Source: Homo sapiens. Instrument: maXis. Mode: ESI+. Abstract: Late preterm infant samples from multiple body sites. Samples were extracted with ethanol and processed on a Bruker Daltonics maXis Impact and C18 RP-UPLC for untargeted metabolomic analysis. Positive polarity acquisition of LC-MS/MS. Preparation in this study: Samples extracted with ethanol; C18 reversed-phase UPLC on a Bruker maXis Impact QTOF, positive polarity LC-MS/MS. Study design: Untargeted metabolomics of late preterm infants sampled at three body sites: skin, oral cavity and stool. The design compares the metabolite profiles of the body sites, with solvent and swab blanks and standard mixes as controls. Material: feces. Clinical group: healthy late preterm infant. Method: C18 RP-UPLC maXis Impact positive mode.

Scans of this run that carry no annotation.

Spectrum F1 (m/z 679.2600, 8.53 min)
dominant: 365.141. major: 337.109. minor: 338.113; 366.144. trace: 309.288; 367.146; 676.466; 676.508; 677.439; 677.490.

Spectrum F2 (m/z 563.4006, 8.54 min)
dominant: 207.139; 309.284. minor: 165.091; 207.103; 208.143; 249.149; 251.129; 265.257; 267.160; 310.287.

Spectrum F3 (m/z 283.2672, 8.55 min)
dominant: 83.087; 88.076; 95.089; 107.087; 121.104; 208.888. major: 93.071; 96.091; 97.103; 135.120.

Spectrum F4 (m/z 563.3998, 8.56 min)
dominant: 207.139. major: 251.128; 309.284. minor: 165.092; 207.103; 208.143; 249.150; 267.161; 310.288; 563.396.

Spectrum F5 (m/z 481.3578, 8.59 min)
dominant: 481.357. trace: 135.119; 337.122; 479.352.

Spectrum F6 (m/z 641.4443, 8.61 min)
dominant: 641.445. minor: 117.094. trace: 175.133; 389.254; 447.302; 505.341; 563.381; 638.440; 639.389; 639.457.

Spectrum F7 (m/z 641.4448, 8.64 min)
dominant: 641.446. minor: 639.452. trace: 117.092; 149.064; 175.134; 233.176; 447.300; 505.343; 563.370; 638.409.

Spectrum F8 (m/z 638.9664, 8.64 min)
dominant: 635.425; 636.425. major: 637.404. minor: 117.091; 175.137; 233.176; 313.205; 447.302; 505.339; 563.382.

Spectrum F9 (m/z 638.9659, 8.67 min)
dominant: 635.425. major: 636.429; 637.407. minor: 115.077; 117.092; 175.136; 233.175; 447.298; 505.344; 621.431.

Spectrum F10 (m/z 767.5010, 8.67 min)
dominant: 767.504. minor: 149.063; 199.136; 764.496; 764.995; 765.490. trace: 133.088; 181.125; 365.146; 765.995.

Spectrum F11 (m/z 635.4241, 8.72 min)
dominant: 635.421. trace: 89.061; 115.078; 149.059; 150.065; 171.141; 199.173; 215.134; 632.483; 633.423.

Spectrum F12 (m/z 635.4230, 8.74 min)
dominant: 635.422. trace: 89.063; 149.063; 199.137; 243.159; 632.400; 632.487; 633.356; 633.422; 633.465.

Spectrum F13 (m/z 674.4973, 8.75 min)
dominant: 149.062; 365.142. major: 337.109; 670.970; 671.472. minor: 105.035; 150.066; 671.973; 672.485; 674.493.

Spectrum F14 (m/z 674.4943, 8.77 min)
dominant: 149.062; 365.141; 670.968; 671.472. major: 337.108. minor: 150.066; 671.401; 671.974; 672.477; 674.499.

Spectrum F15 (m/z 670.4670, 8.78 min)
dominant: 670.465. minor: 149.062; 667.452; 667.520; 668.528. trace: 117.094; 175.137; 389.253; 505.336; 668.446.

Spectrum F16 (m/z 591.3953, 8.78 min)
dominant: 591.395. minor: 589.425. trace: 133.088; 149.061; 189.128; 243.163; 247.208; 293.213; 588.452; 589.387.

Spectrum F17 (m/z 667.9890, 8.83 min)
dominant: 665.445. major: 666.451. minor: 117.092; 175.138; 186.128; 233.177; 357.271; 389.258; 447.300; 563.386.

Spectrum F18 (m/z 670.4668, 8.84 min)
dominant: 670.466. minor: 407.208. trace: 117.093; 149.062; 157.108; 447.299; 505.342; 563.381; 667.474; 667.518.

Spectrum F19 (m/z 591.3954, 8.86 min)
dominant: 591.397. trace: 135.119; 149.063; 150.068; 199.133; 537.275; 588.336; 588.377; 588.444; 589.431.

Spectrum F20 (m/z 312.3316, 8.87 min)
dominant: 149.062; 312.330. major: 105.035. minor: 88.076. trace: 150.063; 310.316.

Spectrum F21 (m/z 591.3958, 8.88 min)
dominant: 591.396. trace: 149.065; 199.135; 209.013; 237.010; 537.274; 588.331; 588.400; 589.423.

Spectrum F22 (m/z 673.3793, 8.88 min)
dominant: 670.466; 670.969. major: 671.473. minor: 149.063; 365.140; 407.213; 669.956; 673.377. trace: 337.111; 669.452.

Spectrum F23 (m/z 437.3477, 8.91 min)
dominant: 437.348. minor: 149.098; 177.165; 189.166; 235.175; 287.243; 423.361. trace: 135.119; 163.113; 435.267.

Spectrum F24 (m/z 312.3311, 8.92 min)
dominant: 149.062. major: 105.035; 312.330. minor: 88.078. trace: 135.084; 150.065.

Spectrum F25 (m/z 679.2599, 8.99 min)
dominant: 365.141. major: 337.109. minor: 338.112; 366.144. trace: 87.046; 108.087; 117.093; 175.134; 367.146.

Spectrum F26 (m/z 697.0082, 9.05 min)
dominant: 117.093; 175.135; 389.256; 447.300; 694.445; 694.950. major: 233.177; 563.379; 621.425; 695.454.

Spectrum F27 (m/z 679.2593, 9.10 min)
dominant: 365.140. major: 337.109. minor: 338.113; 366.143. trace: 87.045; 117.092; 175.136; 367.145; 677.457.

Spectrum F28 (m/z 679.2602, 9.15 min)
dominant: 365.140. major: 337.110. minor: 338.113; 366.144. trace: 227.204; 367.147; 677.447.

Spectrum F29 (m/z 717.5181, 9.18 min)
dominant: 117.093; 175.135; 389.255; 447.298. major: 409.268; 438.296; 505.338; 563.386; 621.425; 679.470.

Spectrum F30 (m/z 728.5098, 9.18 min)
dominant: 728.507. major: 725.505; 725.843. minor: 726.177; 726.511. trace: 117.093; 389.256; 447.298; 724.975; 726.843.

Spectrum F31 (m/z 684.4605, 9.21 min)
dominant: 684.463. minor: 87.045; 337.107; 338.111; 365.140; 366.144; 367.146; 680.949; 681.451. trace: 309.285.

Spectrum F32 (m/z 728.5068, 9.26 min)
dominant: 728.507. minor: 725.509; 725.840; 726.179; 726.515. trace: 117.093; 389.256; 447.295; 505.341; 621.426.

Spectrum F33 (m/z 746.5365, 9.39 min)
dominant: 117.092; 175.136; 389.258; 447.298; 505.339. major: 186.126; 233.177; 563.378; 621.428; 679.463.

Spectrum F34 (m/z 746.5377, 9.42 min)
dominant: 117.092; 175.135; 389.255; 447.298; 505.338; 563.382; 621.426. major: 157.125; 233.177; 679.469.

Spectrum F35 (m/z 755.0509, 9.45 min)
dominant: 752.487; 752.989. major: 117.092; 175.135; 227.204; 389.255; 447.299; 505.339; 753.490. minor: 563.384.

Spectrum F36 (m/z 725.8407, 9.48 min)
dominant: 725.840. major: 227.203. minor: 117.092; 389.255; 409.270; 438.290; 447.300; 467.312; 505.337; 679.469.

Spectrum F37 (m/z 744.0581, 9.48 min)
dominant: 115.077; 117.092; 227.203; 233.178; 389.254; 447.299; 505.341; 563.383; 742.499. major: 621.424.

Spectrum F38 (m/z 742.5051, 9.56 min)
dominant: 742.504. trace: 87.045; 115.078; 117.093; 200.122; 447.298; 505.335; 563.389; 720.006; 737.512.

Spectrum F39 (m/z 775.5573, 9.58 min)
dominant: 117.092; 175.135; 389.254; 447.298; 505.341; 563.379. major: 157.107; 186.127; 621.421; 679.468.

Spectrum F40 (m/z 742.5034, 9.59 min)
dominant: 742.502. trace: 87.044; 115.077; 117.093; 157.122; 175.136; 337.109; 621.423; 719.505; 737.506.

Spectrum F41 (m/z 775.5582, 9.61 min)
dominant: 117.092; 175.135; 389.255; 447.296; 505.340; 563.382. major: 157.125; 621.422; 679.469; 737.507.

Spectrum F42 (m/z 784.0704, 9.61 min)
dominant: 117.092; 175.135; 233.178; 389.254; 447.296; 505.339; 563.381; 621.424; 679.465. major: 186.127.

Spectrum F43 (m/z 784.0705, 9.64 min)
dominant: 117.093; 157.106; 175.135; 389.256; 447.298; 505.339; 563.381; 621.427; 679.465. major: 186.126.

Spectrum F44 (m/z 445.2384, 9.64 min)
dominant: 443.339. major: 445.237. minor: 179.073; 259.039; 315.100; 333.113; 389.176.

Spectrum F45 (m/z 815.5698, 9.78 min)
dominant: 815.570. minor: 563.383. trace: 117.092; 186.126; 389.254; 447.297; 505.338; 621.425; 679.465; 814.023.

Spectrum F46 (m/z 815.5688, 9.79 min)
dominant: 815.570. minor: 447.296. trace: 117.092; 175.135; 389.255; 505.340; 563.379; 621.424; 679.467; 737.506.

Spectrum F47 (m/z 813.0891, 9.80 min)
dominant: 117.092; 175.136; 389.255; 447.298; 505.338; 563.383; 621.424. major: 233.178; 679.466; 737.506.

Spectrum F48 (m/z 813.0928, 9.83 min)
dominant: 117.092; 175.134; 389.254; 447.294; 505.338; 563.381; 621.422; 679.465. major: 186.126; 737.508.

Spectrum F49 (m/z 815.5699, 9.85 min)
dominant: 815.569. minor: 447.296. trace: 117.091; 186.126; 389.255; 505.341; 563.383; 621.425; 679.466; 737.512.

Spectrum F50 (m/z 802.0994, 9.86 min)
dominant: 117.092; 175.135; 389.255; 447.296; 505.340; 800.545. major: 563.382; 621.425; 679.468; 737.509.

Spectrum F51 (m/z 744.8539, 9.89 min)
dominant: 744.853. minor: 117.092; 175.133; 447.295; 467.315; 496.337; 496.835; 554.377; 679.465; 737.513.

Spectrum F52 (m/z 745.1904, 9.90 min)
dominant: 745.187. minor: 117.092; 175.135; 409.271; 438.288; 447.294; 467.311; 525.361; 621.424; 737.509.

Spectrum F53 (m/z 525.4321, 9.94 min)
dominant: 507.417; 525.430. major: 508.424; 522.603. minor: 271.131; 365.135; 439.320; 509.404; 510.399; 523.607.

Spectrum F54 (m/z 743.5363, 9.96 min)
dominant: 255.235. major: 117.091; 175.134; 409.267; 438.291; 447.297; 467.311; 496.336; 563.379; 737.506.

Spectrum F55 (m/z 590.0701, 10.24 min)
dominant: 590.070. minor: 174.073; 175.071; 203.095; 232.118; 447.303; 563.383. trace: 204.096; 389.250; 505.343.

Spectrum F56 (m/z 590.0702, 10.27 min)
dominant: 590.072. minor: 174.074; 175.070; 203.095; 232.116; 249.065; 505.336. trace: 261.138; 365.146; 447.296.

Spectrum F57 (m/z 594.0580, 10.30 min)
dominant: 590.739; 591.072. major: 590.411. minor: 174.074; 232.115; 249.063; 307.111; 447.298; 505.338; 563.382.

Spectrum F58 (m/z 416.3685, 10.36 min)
dominant: 151.076. minor: 150.067; 152.082; 177.092; 191.108; 205.125; 416.368. trace: 149.060; 164.085; 192.111.

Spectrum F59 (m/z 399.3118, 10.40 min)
dominant: 399.311. major: 396.423. minor: 144.139; 397.426. trace: 98.983; 163.077; 397.303.

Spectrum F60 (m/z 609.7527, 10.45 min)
dominant: 609.752. minor: 155.079; 174.073; 175.071; 203.094; 232.116; 249.068; 389.256; 447.294; 563.378.

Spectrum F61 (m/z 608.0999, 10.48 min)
dominant: 155.080; 174.074; 203.095. major: 204.092; 232.115; 249.063; 261.136; 447.296; 505.336; 563.378.

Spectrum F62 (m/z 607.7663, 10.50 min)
dominant: 174.075; 203.095; 232.115. major: 155.081; 204.095; 249.065; 261.136; 389.256; 447.297; 505.336.

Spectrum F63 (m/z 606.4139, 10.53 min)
dominant: 155.081; 174.074; 203.094; 249.063; 261.137; 389.252; 447.294. major: 232.116; 409.267; 505.339.

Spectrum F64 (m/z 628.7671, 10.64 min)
dominant: 628.764. minor: 155.081; 203.096; 232.113; 261.138; 389.253; 447.294; 505.338; 563.381; 621.418.

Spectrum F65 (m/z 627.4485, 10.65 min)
dominant: 624.037. minor: 117.091; 174.074; 203.094; 232.117; 389.254; 447.295; 505.343; 621.422; 625.039.

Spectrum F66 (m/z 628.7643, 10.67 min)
dominant: 628.766. minor: 155.079; 174.075; 203.095; 261.135; 389.254; 447.295; 505.337; 563.378; 621.426.

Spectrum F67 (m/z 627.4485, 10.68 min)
dominant: 624.036. major: 174.073; 447.295; 621.426. minor: 203.095; 389.254; 409.270; 438.289; 505.340; 563.376.

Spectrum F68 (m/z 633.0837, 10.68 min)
dominant: 629.436; 629.768. major: 203.095; 232.117; 621.424; 630.104. minor: 247.052; 249.065; 365.150; 447.298.

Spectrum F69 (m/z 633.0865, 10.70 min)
dominant: 629.436; 629.770. major: 174.072; 203.095; 563.380; 621.422; 630.105. minor: 232.116; 249.065; 505.337.

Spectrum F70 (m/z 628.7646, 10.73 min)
dominant: 628.765. minor: 174.075; 203.095; 389.254; 447.297; 505.338; 563.379; 621.422. trace: 117.091; 380.249.

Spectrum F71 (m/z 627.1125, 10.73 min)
dominant: 624.038. major: 447.297; 505.338. minor: 117.092; 174.074; 232.117; 389.251; 438.293; 563.380; 621.423.

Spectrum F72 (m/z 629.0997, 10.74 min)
dominant: 629.100. minor: 174.073; 203.095; 389.254; 438.293; 447.296; 505.335; 563.381; 621.425. trace: 232.116.

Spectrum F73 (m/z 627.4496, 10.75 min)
dominant: 624.037. major: 389.253; 438.292; 447.298; 505.336; 621.419. minor: 117.092; 174.074; 563.382; 625.033.

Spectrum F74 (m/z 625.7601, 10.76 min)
dominant: 622.033; 623.035. minor: 477.994; 540.008; 541.010; 624.037. trace: 389.254; 393.974; 447.296; 558.018.

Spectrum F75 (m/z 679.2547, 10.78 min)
dominant: 365.138. major: 337.108; 366.141. minor: 338.114. trace: 367.144.

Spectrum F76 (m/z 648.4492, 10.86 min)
dominant: 648.447. major: 337.108. minor: 117.092; 389.253; 438.292; 447.292; 467.312; 505.337; 563.380; 621.426.

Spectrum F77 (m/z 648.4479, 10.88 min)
dominant: 648.448. minor: 337.107; 389.252; 409.268; 447.295; 505.338; 563.382; 621.421. trace: 380.251; 467.312.

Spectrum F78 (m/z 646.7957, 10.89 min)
dominant: 337.107; 389.252; 447.297. major: 203.095; 409.269; 438.293; 467.310; 505.339; 563.383; 621.422.

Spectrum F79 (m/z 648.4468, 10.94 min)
dominant: 648.448. minor: 117.092; 337.107; 389.254; 409.269; 447.297; 467.311; 505.339; 563.384; 621.421.

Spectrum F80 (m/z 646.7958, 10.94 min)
dominant: 117.092; 337.107; 389.253; 409.270; 438.293; 447.296; 467.311; 505.337; 563.382; 621.420.

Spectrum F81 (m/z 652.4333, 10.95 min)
dominant: 337.106; 648.780; 649.117. major: 649.449. minor: 174.073; 249.065; 338.109; 563.378; 621.422; 648.441.

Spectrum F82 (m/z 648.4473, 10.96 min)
dominant: 648.447. minor: 337.107; 389.254; 409.272; 438.289; 447.295; 505.337; 563.382; 621.419. trace: 467.313.

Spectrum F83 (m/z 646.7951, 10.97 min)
dominant: 337.105; 389.254; 447.296; 505.340; 563.378; 621.424. major: 409.269; 438.293; 467.313; 496.334.

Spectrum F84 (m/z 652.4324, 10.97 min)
dominant: 337.108; 648.782; 649.116. major: 649.448. minor: 174.074; 249.067; 338.113; 563.380; 621.420; 648.446.

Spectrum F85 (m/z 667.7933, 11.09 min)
dominant: 667.797. minor: 117.093; 232.114; 389.254; 438.292; 447.295; 467.314; 496.335; 505.336; 621.423.

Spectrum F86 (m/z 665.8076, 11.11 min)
dominant: 438.290; 505.338; 563.379; 621.424. major: 117.091; 313.201; 389.248; 409.269; 447.291; 467.313.

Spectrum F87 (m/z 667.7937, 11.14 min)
dominant: 667.794. minor: 117.092; 389.253; 409.268; 438.294; 447.296; 496.331; 563.383; 621.418. trace: 505.336.

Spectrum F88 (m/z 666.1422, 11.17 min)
dominant: 389.253; 409.269; 438.291; 447.295; 467.315; 621.421. major: 380.250; 496.332; 505.340; 563.383.

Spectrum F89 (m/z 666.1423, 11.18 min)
dominant: 117.091; 389.253; 409.272; 438.292; 447.296; 467.313; 505.336; 563.378; 621.422. major: 496.334.

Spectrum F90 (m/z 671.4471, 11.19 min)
dominant: 667.794; 668.130. major: 668.464. minor: 307.106; 667.459; 668.797; 669.135. trace: 174.074; 261.140; 621.421.

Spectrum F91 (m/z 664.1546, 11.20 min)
dominant: 389.252; 447.295; 505.337; 563.379; 621.419. major: 380.249; 409.271; 438.290; 467.312; 496.335.

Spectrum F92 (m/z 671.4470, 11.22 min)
dominant: 667.794; 668.130. major: 668.463. minor: 667.461; 668.801; 669.129. trace: 174.072; 203.096; 249.067; 621.419.

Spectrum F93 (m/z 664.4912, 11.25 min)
dominant: 117.091; 389.253; 409.271; 438.290; 447.296; 467.313; 496.335; 505.337; 563.378; 621.421.

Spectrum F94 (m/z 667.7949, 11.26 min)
dominant: 667.795. minor: 389.254; 438.293; 447.296; 505.338; 563.384. trace: 380.249; 409.271; 467.313; 621.422.

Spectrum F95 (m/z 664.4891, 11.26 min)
dominant: 117.092; 389.253; 409.270; 438.290; 447.295; 467.312; 496.334; 505.337; 563.380; 621.421.

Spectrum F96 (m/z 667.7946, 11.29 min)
dominant: 667.795. minor: 389.256; 447.296; 467.313; 505.338; 563.380; 621.423. trace: 409.271; 438.291; 496.333.

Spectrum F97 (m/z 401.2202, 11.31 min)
dominant: 399.311. major: 352.680. minor: 115.967; 117.959; 147.117; 191.145; 248.077; 264.098; 353.183; 353.680.

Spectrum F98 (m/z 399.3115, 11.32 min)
dominant: 399.311. major: 352.682. minor: 264.105; 324.652; 353.682. trace: 147.118; 248.086; 353.191; 397.306.

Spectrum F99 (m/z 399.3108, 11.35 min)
dominant: 399.309. minor: 352.682; 353.185. trace: 115.966; 191.146; 248.072; 264.106; 324.662; 353.686; 397.291.

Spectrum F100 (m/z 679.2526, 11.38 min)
dominant: 365.138. major: 337.106. minor: 338.107; 366.143; 409.269; 438.296; 505.341; 676.791; 677.127; 677.458.
